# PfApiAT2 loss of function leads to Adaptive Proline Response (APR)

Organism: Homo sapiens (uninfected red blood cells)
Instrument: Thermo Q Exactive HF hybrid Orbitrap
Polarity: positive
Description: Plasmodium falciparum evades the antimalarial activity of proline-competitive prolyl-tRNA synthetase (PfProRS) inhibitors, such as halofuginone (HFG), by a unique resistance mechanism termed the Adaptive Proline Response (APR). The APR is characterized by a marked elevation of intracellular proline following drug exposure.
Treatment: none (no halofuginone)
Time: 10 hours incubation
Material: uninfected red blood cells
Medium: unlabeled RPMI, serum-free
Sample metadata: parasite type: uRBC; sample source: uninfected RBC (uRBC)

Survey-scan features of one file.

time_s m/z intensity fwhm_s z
857 758.499 2.7e5 7 -
857 788.858 3.7e5 6 -
858 688.591 3.3e5 2 -
858 787.856 4.2e5 1 -
858 798.209 4.0e5 1 -
859 796.366 2.4e5 3 -
859 722.475 2.3e5 2 -
859 758.199 2.3e5 6 -
859 688.682 2.9e5 2 -
859 722.379 2.7e5 3 -
859 788.656 2.6e5 4 -
860 788.807 4.3e5 4 -
860 688.363 2.5e5 3 -
860 751.582 2.2e5 3 -
860 688.455 5.0e5 1 -
860 788.008 3.6e5 2 -
860 772.552 3.2e5 1 -
860 130.159 1.7e6 13 -
860 721.190 6.1e5 2 1
861 788.156 3.0e5 3 -
861 751.291 2.6e5 2 1
862 757.100 5.4e5 2 2
862 757.448 5.1e5 2 -
862 216.096 2.7e5 4 -
862 796.842 3.0e5 2 -
862 722.239 2.8e5 2 -
863 757.002 2.4e5 2 -
863 798.104 3.2e5 5 -
864 757.249 6.8e5 2 -
864 721.287 3.9e5 2 -
864 751.294 2.5e5 3 -
864 758.299 2.3e5 2 -
864 215.089 2.7e5 2 -
864 794.420 2.4e5 2 -
864 796.947 4.2e5 1 -
864 788.857 3.4e5 4 -
864 788.108 2.3e5 5 -
865 772.654 5.2e5 2 -
865 658.654 2.3e5 1 -
866 688.501 2.9e5 4 -
866 756.398 2.5e5 3 -
866 735.908 4.0e5 1 -
867 702.412 4.2e5 4 -
867 797.159 4.7e5 3 -
867 758.149 3.0e5 2 -
867 702.367 3.0e5 6 -
867 722.238 2.3e5 2 -
867 772.403 4.0e5 2 -
867 788.808 2.9e5 4 -
867 702.504 2.6e5 4 -
867 797.370 4.0e5 2 -
867 721.096 3.5e5 3 -
867 735.718 3.4e5 11 -
868 735.814 5.4e5 2 -
868 721.284 3.5e5 2 -
868 717.282 2.6e5 2 -
868 735.766 4.9e5 1 -
868 702.457 3.6e5 2 -
868 787.960 2.3e5 4 -
869 735.623 3.6e5 4 -
869 758.348 2.8e5 5 -
869 688.455 2.6e5 3 -
869 772.453 4.3e5 6 -
869 772.804 3.6e5 4 -
869 688.682 3.2e5 3 -
869 796.841 2.4e5 3 -
869 757.400 4.6e5 1 1
869 721.191 4.2e5 2 -
870 721.476 2.7e5 4 -
870 735.909 4.6e5 3 -
870 186.213 2.3e5 8 -
870 788.758 2.3e5 2 -
870 702.323 2.4e5 3 -
871 772.603 6.3e5 5 -
871 702.414 3.6e5 2 -
871 736.004 3.3e5 7 -
871 216.096 2.5e5 10 -
871 702.594 2.4e5 3 -
872 735.955 3.4e5 4 -
872 758.450 2.6e5 1 -
872 721.239 3.4e5 3 -
872 672.046 3.0e5 1 -
872 797.051 5.5e5 2 -
872 186.214 2.4e5 8 -
872 798.211 2.4e5 2 -
873 772.453 4.9e5 8 -
873 757.149 3.2e5 7 -
873 757.199 4.9e5 3 -
873 757.049 3.1e5 4 -
873 772.702 4.4e5 5 -
873 757.350 4.3e5 3 -
874 772.753 4.1e5 1 -
874 735.766 4.0e5 9 -
874 702.230 3.0e5 2 -
874 721.097 2.3e5 2 3
874 772.553 7.0e5 2 1
874 702.458 4.1e5 2 -
875 772.353 2.8e5 5 -
876 671.961 2.3e5 4 -
876 772.853 2.8e5 2 -
876 721.336 3.4e5 1 -
877 772.502 8.3e5 4 -
877 721.524 2.5e5 2 -
877 702.550 3.5e5 2 -
877 702.504 2.7e5 3 -
877 688.592 2.3e5 1 -
878 772.703 5.0e5 3 -
878 735.861 3.4e5 3 -
878 772.553 4.7e5 2 1
878 772.804 3.1e5 2 -
879 735.672 3.5e5 2 -
879 702.367 3.1e5 2 -
880 757.499 3.1e5 3 -
880 773.702 2.8e5 1 -
880 721.478 2.5e5 3 -
880 773.650 2.4e5 2 -
881 735.813 4.8e5 2 -
881 735.670 3.8e5 1 -
881 772.703 3.3e5 1 -
881 721.334 3.0e5 4 -
882 702.458 3.3e5 3 -
882 702.413 2.3e5 5 -
883 735.909 3.7e5 6 -
883 772.553 4.4e5 2 -
883 797.370 2.6e5 2 -
883 186.213 3.5e5 7 -
883 186.214 2.6e5 5 -
883 721.382 2.6e5 2 -
883 798.210 2.5e5 3 -
884 797.053 4.8e5 3 -
884 141.958 1.2e6 47 -
884 721.239 3.3e5 2 -
884 757.400 3.1e5 2 -
884 757.300 4.2e5 2 -
885 721.527 2.8e5 2 -
885 216.096 2.4e5 17 -
885 735.861 2.9e5 1 -
886 772.554 3.1e5 3 -
886 721.287 3.0e5 4 -
886 772.653 3.2e5 2 -
887 721.190 2.9e5 6 -
887 757.151 4.0e5 2 -
887 797.104 4.8e5 1 -
887 757.500 2.3e5 3 -
888 757.199 2.9e5 2 -
890 797.000 3.0e5 1 -
890 757.450 2.9e5 2 -
890 146.165 1.0e6 16 -
890 75.100 5.0e5 3 -
890 186.213 3.5e5 12 -
890 797.210 3.2e5 2 -
890 758.347 3.2e5 2 -
892 797.054 4.0e5 2 -
892 797.265 2.4e5 3 -
893 797.105 3.1e5 2 -
893 721.238 3.1e5 2 -
894 757.200 3.4e5 2 -
894 186.214 3.2e5 3 -
895 757.300 3.4e5 2 -
895 721.335 3.1e5 2 -
896 797.210 4.5e5 2 1
896 757.149 2.9e5 3 2
896 757.250 4.3e5 2 -
896 757.199 3.8e5 2 -
896 757.400 3.3e5 2 -
896 796.894 2.8e5 4 -
897 141.958 1.2e6 3 -
897 757.499 3.0e5 1 -
898 721.095 2.5e5 3 -
898 721.286 2.9e5 2 -
898 796.999 5.0e5 2 -
899 797.264 2.8e5 2 -
899 102.128 9.5e5 26 -
899 757.450 3.1e5 3 -
900 141.958 1.2e6 5 -
900 721.238 2.7e5 1 -
900 186.213 3.8e5 6 -
901 102.128 1.1e6 3 -
901 186.213 3.9e5 5 -
902 797.052 2.9e5 1 1
902 757.450 4.5e5 1 -
903 216.095 2.5e5 31 -
904 141.958 1.1e6 2 1
904 797.211 2.9e5 2 1
905 757.100 2.7e5 1 -
906 141.958 1.3e6 6 1
906 796.895 2.6e5 3 -
906 721.287 2.5e5 4 -
906 118.087 6.9e5 28 -
906 186.215 3.9e5 3 -
906 187.219 2.3e5 3 -
906 797.263 3.3e5 1 -
907 757.400 2.6e5 4 -
907 797.158 2.4e5 6 -
907 757.350 3.0e5 2 -
907 118.065 7.5e5 80 -
907 757.199 3.6e5 2 -
907 757.251 2.6e5 2 -
907 721.143 2.5e5 2 -
908 797.053 3.9e5 5 -
